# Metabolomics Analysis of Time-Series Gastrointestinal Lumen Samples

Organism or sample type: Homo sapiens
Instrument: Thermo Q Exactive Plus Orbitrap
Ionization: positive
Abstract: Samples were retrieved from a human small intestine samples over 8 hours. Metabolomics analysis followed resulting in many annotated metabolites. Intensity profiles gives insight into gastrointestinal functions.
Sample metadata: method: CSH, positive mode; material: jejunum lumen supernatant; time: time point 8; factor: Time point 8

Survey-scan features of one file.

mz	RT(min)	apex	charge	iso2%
586.471	3.66	2.2e5	1	-
399.286	3.66	1.8e5	-	-
368.426	3.67	1.1e6	1	-
220.935	3.67	2.2e5	-	-
893.650	3.67	1.8e5	-	-
407.351	3.68	7.0e5	1	-
430.427	3.68	5.8e5	1	-
597.415	3.68	5.6e5	1	-
294.940	3.68	1.8e5	-	-
214.149	3.70	6.3e5	1	-
214.036	3.71	6.0e5	-	-
312.327	3.71	4.4e5	1	-
343.333	3.72	1.8e5	-	-
196.181	3.72	1.8e5	-	-
281.268	3.73	1.7e5	-	-
304.262	3.73	1.6e5	-	-
459.304	3.74	1.3e6	1	-
393.292	3.74	1.2e6	1	-
560.425	3.74	1.1e6	1	12
546.409	3.74	1.1e6	1	-
382.381	3.74	1.1e6	1	-
140.069	3.74	1.0e6	-	-
236.169	3.74	8.0e5	-	-
329.244	3.74	7.7e5	1	-
489.315	3.74	7.4e5	-	-
504.362	3.74	5.9e5	1	-
282.280	3.74	5.7e5	-	-
428.313	3.74	5.1e5	-	-
590.436	3.74	4.7e5	-	-
320.257	3.74	4.4e5	-	-
357.302	3.74	3.4e5	-	-
379.283	3.74	3.0e5	-	-
576.420	3.74	2.9e5	1	-
506.341	3.74	2.9e5	-	-
391.215	3.74	2.9e5	-	-
486.433	3.74	2.8e5	1	-
624.449	3.74	2.8e5	-	-
528.428	3.74	2.7e5	1	-
423.364	3.74	2.6e5	-	-
391.256	3.74	2.3e5	-	-
459.203	3.74	2.3e5	-	-
481.286	3.74	2.2e5	-	-
496.342	3.74	2.2e5	-	-
298.275	3.74	2.1e5	-	-
563.433	3.74	2.1e5	-	-
395.253	3.74	2.0e5	-	-
666.580	3.74	1.9e5	-	-
533.383	3.74	1.9e5	-	-
294.244	3.74	1.8e5	-	-
614.411	3.74	1.8e5	-	-
927.539	3.74	1.8e5	-	-
381.300	3.74	1.8e5	-	-
405.302	3.74	1.7e5	-	-
167.035	3.74	1.7e5	-	-
568.460	3.75	8.7e5	1	-
376.299	3.75	5.6e5	1	-
321.317	3.75	5.4e5	1	-
463.357	3.75	3.6e5	1	-
226.218	3.75	3.1e5	-	-
364.254	3.75	3.0e5	-	-
336.252	3.75	2.7e5	-	-
755.564	3.75	2.3e5	1	-
218.152	3.75	1.9e5	-	-
556.460	3.76	6.9e5	1	-
210.111	3.76	3.4e5	-	-
355.370	3.76	2.8e5	-	-
727.564	3.76	2.5e5	1	-
125.987	3.76	2.0e5	-	-
296.260	3.77	7.1e5	1	-
214.146	3.77	6.2e5	-	-
561.414	3.77	3.7e5	1	-
214.071	3.77	3.0e5	-	-
339.291	3.77	2.0e5	-	-
152.948	3.77	1.7e5	-	-
383.401	3.77	9.4e5	1	-
495.367	3.78	3.8e5	-	-
573.415	3.79	9.0e5	1	-
216.924	3.79	5.1e5	-	-
596.491	3.79	4.0e5	1	-
214.068	3.79	2.1e5	-	-
585.415	3.79	1.8e5	-	-
442.427	3.80	9.6e5	1	-
419.351	3.80	6.2e5	1	-
214.036	3.80	5.2e5	-	-
343.333	3.80	2.6e5	1	-
781.579	3.80	1.0e6	1	17
259.149	3.80	5.9e5	-	-
832.644	3.80	5.5e5	1	-
764.552	3.80	5.4e5	1	-
194.118	3.80	3.9e5	-	-
808.517	3.80	3.7e5	1	-
450.359	3.80	3.0e5	1	-
770.595	3.80	2.6e5	1	-
557.365	3.80	1.9e5	-	-
878.576	3.80	1.8e5	-	-
617.478	3.81	4.5e5	-	-
451.341	3.81	4.3e5	-	-
319.337	3.81	4.2e5	-	-
805.634	3.81	4.0e5	1	-
786.534	3.81	3.0e5	1	-
